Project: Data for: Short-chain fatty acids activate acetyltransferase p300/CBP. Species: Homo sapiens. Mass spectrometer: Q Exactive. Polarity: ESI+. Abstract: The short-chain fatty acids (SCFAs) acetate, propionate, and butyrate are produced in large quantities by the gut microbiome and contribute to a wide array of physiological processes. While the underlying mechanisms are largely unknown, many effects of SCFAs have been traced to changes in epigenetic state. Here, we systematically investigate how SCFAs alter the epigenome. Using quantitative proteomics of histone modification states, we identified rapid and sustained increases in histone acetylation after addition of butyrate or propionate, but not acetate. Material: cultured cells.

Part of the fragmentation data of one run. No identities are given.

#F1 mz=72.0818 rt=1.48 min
72.0819|100;55.0554|67;57.0585|31;56.0506|8;56.0587|7;53.0397|6;58.0617|2;57.0346|1.

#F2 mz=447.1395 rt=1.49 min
348.0720|100;350.0697|88;330.0617|78;349.0737|74;331.0636|73;332.0598|67;312.0510|24;313.0522|21;351.0707|16;314.0483|14.

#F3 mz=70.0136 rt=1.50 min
55.0554|100;57.0585|55;56.9659|25;59.5222|22;67.5110|11;56.0505|10;53.0396|7;60.0225|4;58.9990|3;50.5169|3.

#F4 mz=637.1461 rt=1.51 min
350.0695|100;332.0584|88;349.0739|66;331.0629|64;330.0646|57;348.0723|45;351.0710|19;179.0490|13;333.0613|12;313.0509|11.

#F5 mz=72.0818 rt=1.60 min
72.0818|100;55.0554|53;56.0506|23;57.0585|20;56.0587|8;57.0346|6;53.0397|3;58.0617|2;57.6474|1.

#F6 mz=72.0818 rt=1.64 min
72.0818|100;55.0554|35;57.0584|17;70.0663|4;56.0506|4;53.0397|3;56.0587|2;55.0189|1.

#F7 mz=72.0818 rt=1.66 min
72.0818|100;55.0554|49;56.0507|24;57.0585|24;57.0346|8;56.0587|3;53.0397|2;68.5127|1;58.0298|1;60.5900|1.

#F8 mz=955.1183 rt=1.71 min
136.0626|100;508.0057|61;232.0839|20;410.0262|12;428.0360|7;413.8990|5;145.9090|5.

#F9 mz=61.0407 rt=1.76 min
61.0408|100;58.9962|2;59.0615|1.

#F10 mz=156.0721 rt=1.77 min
109.0640|100;60.0577|85;138.0492|65;63.0184|28;107.0662|25;110.0719|20;156.0724|14;133.0501|12;68.9982|11;91.0406|8.

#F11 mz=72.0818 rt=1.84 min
72.0818|100;55.0554|45;57.0584|19;70.0662|5;56.0506|5;53.0396|2;56.0586|1;55.0189|1.

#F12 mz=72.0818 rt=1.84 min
72.0819|100;55.0554|46;56.0506|33;57.0584|18;57.0347|7;53.0397|2;58.0298|2;62.7740|2.

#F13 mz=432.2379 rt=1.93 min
319.1553|100;301.1443|34;206.0708|22;224.0809|11;320.1571|9;337.1649|8;92.0410|3;268.0020|2;188.0602|2;284.1158|2.

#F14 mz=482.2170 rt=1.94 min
351.1237|100;238.0393|49;256.0503|41;352.1278|15;112.0509|11;220.0289|4;239.0426|3;351.1682|3;369.1369|3;319.1559|3.

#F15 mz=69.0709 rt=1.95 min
53.0033|100;69.0709|47;67.0552|15;55.0190|14;54.0111|9;56.9659|7;53.0396|5;56.7392|4;53.9984|4.

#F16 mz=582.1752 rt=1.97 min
401.1030|100;238.0397|82;256.0495|61;402.1031|16;220.0289|14;356.0793|8;401.0547|5;383.0915|5;92.0448|5;257.0532|4.

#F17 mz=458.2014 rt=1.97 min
165.0551|100;136.0764|70;182.0820|52;123.0447|15;157.0504|13;147.0441|8;183.0854|6;166.0584|6;129.1027|6;137.0792|6.

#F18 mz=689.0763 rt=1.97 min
136.0625|100;410.0275|22;428.0364|15;348.0723|11;97.0289|6;296.9529|4;200.9328|4;280.8996|3;376.9170|3;320.0411|3.

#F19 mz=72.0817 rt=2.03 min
72.0818|100;55.0554|51;57.0584|21;70.0662|10;56.0505|5;53.0397|4;56.0586|1;55.0189|1;54.0135|1.

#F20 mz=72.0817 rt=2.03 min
72.0819|100;55.0554|62;56.0506|35;57.0585|21;56.0587|5;58.0298|5;57.0347|5;60.1925|3;57.0709|3;52.8606|3.

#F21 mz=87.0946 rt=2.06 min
69.0710|100;57.0582|14;70.0662|14;50.0733|11.

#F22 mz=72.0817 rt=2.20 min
72.0818|100;55.0554|58;57.0584|23;70.0662|9;56.0506|6;53.0396|2;56.0586|1;55.0190|1.

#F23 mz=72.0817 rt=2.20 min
72.0818|100;55.0553|47;56.0507|42;57.0584|20;57.0347|6;57.0709|6;58.8345|3;68.4526|3.

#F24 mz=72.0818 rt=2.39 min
72.0819|100;55.0554|54;57.0584|20;70.0662|7;56.0506|6;55.0191|1;53.0397|1;53.3243|1.

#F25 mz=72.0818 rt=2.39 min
72.0819|100;55.0553|57;56.0506|42;57.0584|18;57.0346|8;58.0298|7;57.0711|4;68.7904|4;69.7790|3;60.1141|3.

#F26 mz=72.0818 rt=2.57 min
72.0819|100;55.0554|51;57.0584|17;70.0663|8;56.0506|5;55.0188|3;53.0398|2;67.0548|1;57.2257|1;59.4247|1.

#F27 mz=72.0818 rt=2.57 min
72.0819|100;56.0506|76;55.0553|64;57.0345|29;57.0584|25;57.0458|9;58.0299|8;57.0711|8;67.7035|5;69.9867|5.

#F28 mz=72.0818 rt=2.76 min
72.0818|100;55.0553|51;57.0584|21;70.0661|8;56.0506|6;55.0188|2;53.0397|2.

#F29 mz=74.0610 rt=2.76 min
74.0611|100;72.0818|31;56.0506|19;55.0554|14;57.0584|7;57.0345|6;58.0298|6;55.3695|1.

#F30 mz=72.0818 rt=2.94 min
72.0818|100;55.0554|62;57.0585|25;70.0662|8;56.0506|3;55.0192|2;53.0395|1;55.8687|1;53.9819|1.
